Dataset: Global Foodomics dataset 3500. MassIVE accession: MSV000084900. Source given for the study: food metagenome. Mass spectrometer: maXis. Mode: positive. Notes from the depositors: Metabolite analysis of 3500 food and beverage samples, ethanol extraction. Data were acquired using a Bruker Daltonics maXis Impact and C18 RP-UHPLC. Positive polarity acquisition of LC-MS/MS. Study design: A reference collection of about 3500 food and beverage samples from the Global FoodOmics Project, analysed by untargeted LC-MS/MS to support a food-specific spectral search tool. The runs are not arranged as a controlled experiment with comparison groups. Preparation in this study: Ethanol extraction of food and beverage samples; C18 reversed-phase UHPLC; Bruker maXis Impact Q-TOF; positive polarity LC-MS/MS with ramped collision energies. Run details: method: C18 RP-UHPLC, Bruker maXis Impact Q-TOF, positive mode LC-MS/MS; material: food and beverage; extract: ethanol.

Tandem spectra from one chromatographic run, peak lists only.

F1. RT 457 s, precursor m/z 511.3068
ms2:
  123.0432: 5
  135.1143: 8
  137.0583: 10
  145.0620: 5
  149.1300: 10
  151.0749: 10
  163.0745: 18
  175.0747: 5
  175.1478: 7
  177.0900: 11
  187.0756: 9
  189.0894: 14
  191.1045: 12
  201.0893: 17
  202.0970: 6
  203.1044: 8
  215.1058: 100
  216.1112: 22
  217.1189: 6
  229.1205: 7
  243.1378: 12
  271.1690: 7
  299.1998: 93
  300.2039: 22
  381.2048: 6
  399.2149: 11
  400.2206: 7
  491.2828: 5

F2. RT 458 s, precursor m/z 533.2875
ms2:
  176.0441: 5
  186.0646: 3
  187.0715: 3
  201.0511: 5
  216.0746: 100
  217.0805: 22
  234.0872: 3
  339.1931: 24
  340.1956: 4
  531.2756: 6
  533.2876: 85

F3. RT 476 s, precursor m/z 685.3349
ms2:
  123.0432: 35
  124.0491: 5
  131.0498: 5
  149.0600: 18
  161.0597: 14
  163.0745: 50
  164.0808: 11
  165.0914: 9
  175.0371: 5
  175.0757: 6
  187.0753: 11
  189.0887: 5
  231.1349: 6
  249.1486: 40
  250.1489: 5
  273.1089: 12
  285.1126: 27
  286.1152: 6
  326.1519: 8
  371.1827: 6
  379.1915: 14
  397.1995: 31
  398.2038: 7
  503.2444: 12
  504.2438: 6
  521.2533: 100
  522.2581: 30
  523.2511: 6

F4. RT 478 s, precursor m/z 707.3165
ms2:
  186.0639: 7
  335.1264: 5
  393.1680: 15
  533.2906: 8
  543.2327: 23
  544.2374: 15
  705.3075: 29
  707.3185: 100

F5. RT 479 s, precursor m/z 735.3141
ms2:
  203.0662: 3
  216.0745: 26
  217.0823: 9
  249.1468: 3
  393.1735: 2
  397.2011: 4
  407.1887: 2
  419.1855: 2
  515.2038: 12
  516.2119: 3
  521.2539: 15
  522.2658: 4
  527.2016: 2
  528.2156: 2
  541.2179: 38
  542.2223: 21
  543.2361: 100
  544.2377: 34
  545.2413: 4
  599.5051: 3
  707.3130: 2
  735.3147: 63

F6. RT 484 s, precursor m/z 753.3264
ms2:
  175.0355: 98
  176.0404: 10
  184.0713: 4
  193.0863: 3
  194.0881: 2
  215.0670: 4
  216.0748: 100
  217.0779: 15
  229.0841: 6
  234.0837: 3
  379.1535: 2
  381.1328: 10
  382.1310: 3
  396.1556: 14
  397.1630: 14
  398.1639: 4
  753.3252: 29

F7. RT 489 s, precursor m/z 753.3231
ms2:
  184.0716: 4
  201.0473: 2
  216.0748: 33
  217.0800: 8
  229.0834: 18
  395.1481: 4
  396.1424: 3
  437.1892: 4
  559.2324: 5
  560.2263: 3
  753.3254: 100

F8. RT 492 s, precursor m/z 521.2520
ms2:
  103.0533: 5
  123.0434: 52
  124.0476: 4
  131.0483: 6
  137.0596: 11
  145.0628: 9
  148.0485: 5
  149.0581: 14
  151.0750: 12
  159.0797: 5
  161.0567: 27
  163.0743: 23
  164.0787: 4
  165.0901: 12
  166.0927: 4
  177.0529: 7
  177.0889: 8
  187.0743: 6
  189.0906: 4
  249.1448: 10
  285.1111: 19
  373.2641: 6
  379.1882: 4
  397.1981: 11
  503.2477: 5
  519.2000: 4
  519.2590: 100
  521.2581: 20

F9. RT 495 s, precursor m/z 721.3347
ms2:
  216.0749: 33
  217.0800: 13
  527.2408: 58
  528.2440: 18
  529.2561: 5
  721.3356: 100

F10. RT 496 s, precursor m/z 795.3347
ms2:
  163.0728: 4
  186.0656: 13
  193.0844: 100
  194.0873: 13
  216.0746: 63
  217.0457: 4
  217.0763: 9
  234.0840: 3
  378.1411: 15
  379.1483: 15
  380.1531: 7
  438.1648: 3
  439.1677: 3
  795.3337: 12

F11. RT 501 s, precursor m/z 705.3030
ms2:
  216.0754: 9
  317.1120: 7
  331.1297: 12
  333.1135: 4
  335.1261: 2
  348.1319: 100
  349.1339: 23
  350.1375: 3
  705.2986: 3

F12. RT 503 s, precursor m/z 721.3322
ms2:
  216.0750: 28
  217.0814: 13
  218.0804: 3
  499.2122: 3
  527.2424: 56
  528.1945: 3
  528.2432: 28
  529.2465: 4
  597.4852: 3
  599.5030: 3
  721.3345: 100

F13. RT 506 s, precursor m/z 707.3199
ms2:
  186.0651: 50
  204.0724: 4
  379.1000: 4
  379.1506: 76
  380.1591: 100
  381.1640: 22
  707.3149: 40

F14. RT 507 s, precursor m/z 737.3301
ms2:
  186.0649: 4
  187.0720: 2
  193.0844: 3
  201.0518: 2
  215.0675: 3
  216.0749: 93
  217.0777: 11
  234.0848: 4
  379.1509: 100
  380.1570: 66
  381.1623: 15
  382.1671: 2
  737.3301: 34

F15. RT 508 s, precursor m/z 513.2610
ms2:
  176.0419: 5
  201.0526: 5
  203.0646: 3
  216.0750: 100
  217.0764: 13
  319.1648: 6
  513.2589: 48

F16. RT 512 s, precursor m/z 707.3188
ms2:
  186.0646: 57
  187.0676: 7
  204.0722: 5
  216.0746: 84
  217.0782: 10
  348.1332: 20
  349.1389: 12
  379.1495: 100
  380.1595: 91
  381.1625: 21
  705.3058: 8
  707.3202: 26

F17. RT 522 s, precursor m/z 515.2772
ms2:
  137.0588: 8
  146.0332: 9
  151.0744: 9
  176.0437: 5
  186.0645: 5
  201.0507: 11
  201.0894: 4
  215.1061: 6
  216.0744: 100
  217.0816: 43
  218.0854: 5
  321.1817: 46
  322.1862: 17
  515.2776: 88

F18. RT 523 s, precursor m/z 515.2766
ms2:
  137.0598: 3
  145.0624: 2
  146.0322: 3
  151.0741: 4
  176.0477: 3
  186.0644: 3
  201.0507: 6
  215.1063: 2
  216.0745: 100
  217.0817: 24
  218.0800: 2
  234.0863: 3
  321.1795: 17
  322.1827: 5
  515.2753: 65

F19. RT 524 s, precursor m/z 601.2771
ms2:
  133.0632: 5
  161.0578: 6
  165.0901: 7
  186.0630: 46
  187.0682: 9
  193.0840: 45
  194.0871: 7
  216.0751: 100
  217.0779: 25
  379.1525: 10
  380.1573: 6
  515.2795: 7
  599.3332: 5

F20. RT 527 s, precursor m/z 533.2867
ms2:
  201.0505: 5
  203.0685: 3
  216.0749: 75
  217.0806: 12
  234.0877: 3
  397.1607: 100
  398.1634: 29
  533.2888: 43

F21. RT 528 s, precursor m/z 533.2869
ms2:
  201.0521: 6
  203.0666: 3
  216.0432: 3
  216.0747: 98
  217.0798: 15
  338.1865: 2
  397.1616: 100
  398.1655: 22
  399.1629: 5
  533.2870: 47

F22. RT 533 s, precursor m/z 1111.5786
ms2:
  186.0632: 42
  187.0688: 5
  193.0850: 14
  216.0743: 100
  217.0782: 7
  379.1518: 43
  380.1537: 10
  397.1603: 14
  398.1705: 5
  533.2960: 11
  601.2777: 84
  602.2795: 43
  603.2838: 11
  604.3019: 4

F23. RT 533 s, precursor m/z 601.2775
ms2:
  161.0530: 3
  165.0898: 8
  186.0651: 49
  187.0676: 4
  193.0838: 50
  194.0882: 9
  216.0747: 100
  217.0775: 13
  234.0864: 6
  245.1135: 4
  379.1516: 12
  380.1646: 4
  599.3271: 4

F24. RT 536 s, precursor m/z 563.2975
ms2:
  193.0863: 5
  216.0779: 7
  281.2969: 19
  282.2773: 85
  283.2830: 14
  299.3057: 24
  309.3293: 8
  310.3103: 100
  311.3131: 15
  327.3369: 27
  328.3421: 5
  379.1466: 4

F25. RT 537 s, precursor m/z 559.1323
ms2:
  223.0610: 6
  225.0461: 6
  226.0455: 5
  299.0625: 6
  301.0611: 10
  357.0703: 12
  559.1310: 100

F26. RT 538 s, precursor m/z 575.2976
ms2:
  81.0694: 2
  133.0621: 3
  137.1310: 2
  165.0896: 4
  186.0645: 32
  187.0675: 3
  193.0851: 52
  194.0886: 7
  201.0506: 3
  216.0746: 100
  217.0769: 12
  218.0802: 2
  379.1514: 6
  380.1558: 2

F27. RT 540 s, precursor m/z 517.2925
ms2:
  216.0757: 24
  217.0804: 3
  380.1587: 6
  381.1664: 100
  382.1700: 29
  383.1691: 3
  515.2749: 21

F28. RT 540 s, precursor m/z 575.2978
ms2:
  80.9479: 9
  163.0722: 5
  186.0646: 31
  193.0852: 54
  194.0865: 4
  216.0745: 100
  217.0762: 17
  379.1493: 12
  381.1668: 47
  382.1702: 8
  403.1469: 10
  404.1484: 4
  573.4316: 9

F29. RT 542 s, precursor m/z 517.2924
ms2:
  137.1317: 2
  201.0509: 4
  216.0750: 25
  217.0819: 5
  293.1483: 4
  351.1581: 3
  379.1519: 100
  380.1556: 39
  381.1664: 71
  382.1698: 19
  383.1708: 4
  515.2756: 57
  517.2926: 12

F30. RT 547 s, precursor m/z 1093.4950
ms2:
  193.0860: 2
  194.0947: 1
  216.0743: 23
  217.0811: 2
  379.1536: 2
  515.2037: 36
  516.2072: 14
  517.2204: 2
  541.2198: 5
  542.2278: 8
  543.2348: 36
  544.1906: 2
  544.2408: 11
  545.2422: 1
  559.2343: 2
  587.5491: 1
  735.3151: 33
  736.3213: 69
  737.3271: 47
  738.3309: 21
  739.3369: 2
  899.3894: 2
  1093.4930: 100

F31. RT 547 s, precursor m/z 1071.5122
ms2:
  163.0759: 3
  193.0845: 18
  435.1810: 3
  559.2678: 13
  560.2717: 3
  683.3215: 100
  684.3233: 43
  685.3300: 11

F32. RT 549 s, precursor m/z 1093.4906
ms2:
  193.0822: 4
  216.0743: 34
  217.0771: 4
  379.1503: 3
  381.1654: 8
  403.1489: 4
  515.2036: 46
  516.2084: 23
  517.2892: 4
  541.2121: 5
  542.2223: 5
  543.2338: 46
  544.2389: 13
  545.2313: 3
  599.3314: 3
  601.3406: 3
  735.3135: 54
  736.3214: 100
  737.3248: 49
  738.3268: 26
  739.3369: 4
  1093.4923: 96

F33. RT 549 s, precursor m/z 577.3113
ms2:
  80.9462: 8
  133.0630: 4
  163.0761: 5
  186.0649: 17
  193.0844: 100
  194.0854: 11
  216.0741: 53
  217.0801: 7
  379.1485: 8
  381.1640: 39
  382.1718: 12
  403.1494: 15
  441.1883: 10

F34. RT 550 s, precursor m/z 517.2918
ms2:
  81.0706: 3
  379.1510: 35
  380.1531: 9
  381.1664: 100
  382.1682: 19
  383.1719: 5
  515.2834: 4

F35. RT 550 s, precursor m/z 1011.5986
ms2:
  308.2961: 2
  380.1542: 2
  381.1662: 100
  382.1700: 20
  383.1762: 3
  517.2917: 54
  518.2943: 19
  519.2962: 3
  547.3014: 9
  548.3065: 4

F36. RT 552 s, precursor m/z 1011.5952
ms2:
  308.2921: 4
  379.1469: 2
  380.1586: 3
  381.1667: 96
  382.1707: 22
  383.1715: 4
  515.2797: 2
  517.2919: 100
  518.2965: 31
  519.2984: 6
  547.3026: 6

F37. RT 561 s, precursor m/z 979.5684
ms2:
  306.2820: 6
  349.1411: 14
  350.1428: 5
  379.1502: 3
  381.1670: 79
  382.1703: 24
  383.1732: 4
  485.2684: 3
  515.2812: 2
  517.2927: 100
  518.2959: 34
  519.3018: 4
  575.5067: 6

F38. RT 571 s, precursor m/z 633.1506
ms2:
  223.0611: 6
  224.0593: 4
  225.0431: 5
  285.0070: 10
  287.0047: 7
  299.0591: 4
  300.0596: 4
  301.0604: 5
  355.0640: 5
  356.0685: 7
  357.0682: 15
  358.0676: 6
  359.0303: 3
  360.0246: 3
  361.0279: 6
  362.0259: 4
  373.0981: 3
  633.1506: 100

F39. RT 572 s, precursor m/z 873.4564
ms2:
  216.0726: 16
  217.0823: 4
  379.1558: 6
  381.1649: 10
  382.1724: 3
  515.2769: 100
  516.2816: 33
  517.2821: 5
  543.2366: 9
  577.5217: 8
  578.5262: 4
  603.5277: 4
  677.3387: 3
  679.3564: 4
  735.3124: 9
  736.3066: 5
  737.3302: 30
  738.3399: 13
  739.3386: 3
  747.4922: 3
  871.4406: 16
  873.4541: 45

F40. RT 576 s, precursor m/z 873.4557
ms2:
  216.0745: 5
  217.0818: 2
  381.1698: 2
  515.2059: 3
  515.2766: 11
  516.2786: 4
  543.2354: 21
  544.2397: 8
  736.3189: 3
  737.3290: 100
  738.3331: 45
  739.3373: 12
  740.3398: 2
  873.4551: 16

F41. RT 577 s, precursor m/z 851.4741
ms2:
  137.1302: 7
  163.0735: 9
  193.0858: 11
  229.1248: 4
  249.1482: 5
  409.2303: 6
  522.2571: 4
  533.2541: 43
  533.3229: 5
  534.2528: 10
  534.3164: 4
  547.2735: 12
  548.2813: 4
  551.5029: 4
  577.5266: 7
  655.3657: 5
  657.3798: 100
  658.3803: 39
  659.3840: 10
  669.5914: 5

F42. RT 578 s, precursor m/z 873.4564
ms2:
  216.0735: 5
  381.1660: 4
  515.2031: 3
  515.2766: 24
  516.2794: 7
  543.2346: 16
  544.2396: 6
  545.2401: 2
  577.5182: 3
  735.3164: 4
  736.3192: 5
  737.3309: 100
  738.3307: 42
  739.3362: 12
  740.3367: 3
  871.4413: 4
  873.4549: 19

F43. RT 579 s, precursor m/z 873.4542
ms2:
  216.0756: 6
  515.2090: 4
  515.2767: 10
  516.2802: 6
  543.2367: 24
  544.2403: 8
  545.2413: 2
  735.3136: 3
  736.3245: 4
  737.3293: 100
  738.3344: 43
  739.3353: 12
  740.3395: 3
  873.4549: 17

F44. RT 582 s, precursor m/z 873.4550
ms2:
  216.0745: 4
  515.2040: 3
  543.2349: 23
  544.2385: 9
  736.3196: 3
  737.3297: 100
  738.3336: 45
  739.3364: 11
  873.4547: 18

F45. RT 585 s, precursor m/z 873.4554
ms2:
  216.0733: 5
  515.2017: 4
  543.2356: 26
  544.2380: 9
  736.3217: 4
  737.3292: 100
  738.3326: 47
  739.3350: 12
  873.4560: 21

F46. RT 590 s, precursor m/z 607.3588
ms2:
  133.0629: 4
  150.0687: 2
  165.0910: 5
  186.0647: 53
  187.0700: 6
  193.0846: 70
  194.0876: 14
  215.0648: 4
  216.0753: 100
  217.0789: 16
  218.0852: 2
  234.0869: 4
  379.1519: 27
  380.1551: 9
  607.3566: 5

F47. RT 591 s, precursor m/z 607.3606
ms2:
  133.0642: 4
  186.0637: 39
  187.0690: 7
  193.0836: 59
  194.0916: 8
  216.0751: 100
  217.0791: 10
  234.0868: 4
  379.1488: 21
  380.1565: 9
  607.3582: 4

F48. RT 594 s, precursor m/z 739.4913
ms2:
  245.1140: 100
  246.1172: 14
  263.1243: 15
  264.1288: 2
  381.2393: 3
  601.5197: 3

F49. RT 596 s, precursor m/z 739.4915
ms2:
  184.0706: 3
  245.1138: 100
  246.1160: 10
  247.1226: 3
  263.1235: 16
  264.1273: 3
  306.2773: 3
  337.2717: 2
  381.2383: 3
  601.2731: 3
  601.5202: 17
  602.5180: 5

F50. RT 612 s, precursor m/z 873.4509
ms2:
  186.0639: 3
  216.0739: 40
  217.0856: 4
  379.1523: 100
  380.1587: 50
  381.1657: 16
  515.2802: 6
  516.2762: 5
  577.5118: 9
  603.5331: 4
  737.3299: 85
  738.3373: 28
  739.3299: 9
  873.4587: 12

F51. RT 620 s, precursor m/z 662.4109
ms2:
  151.0752: 2
  177.0560: 8
  186.0639: 45
  187.0643: 4
  193.0846: 64
  194.0879: 7
  201.0535: 2
  216.0748: 100
  217.0772: 17
  234.0826: 4
  379.1515: 42
  380.1586: 10
  397.1614: 2
  662.4095: 6
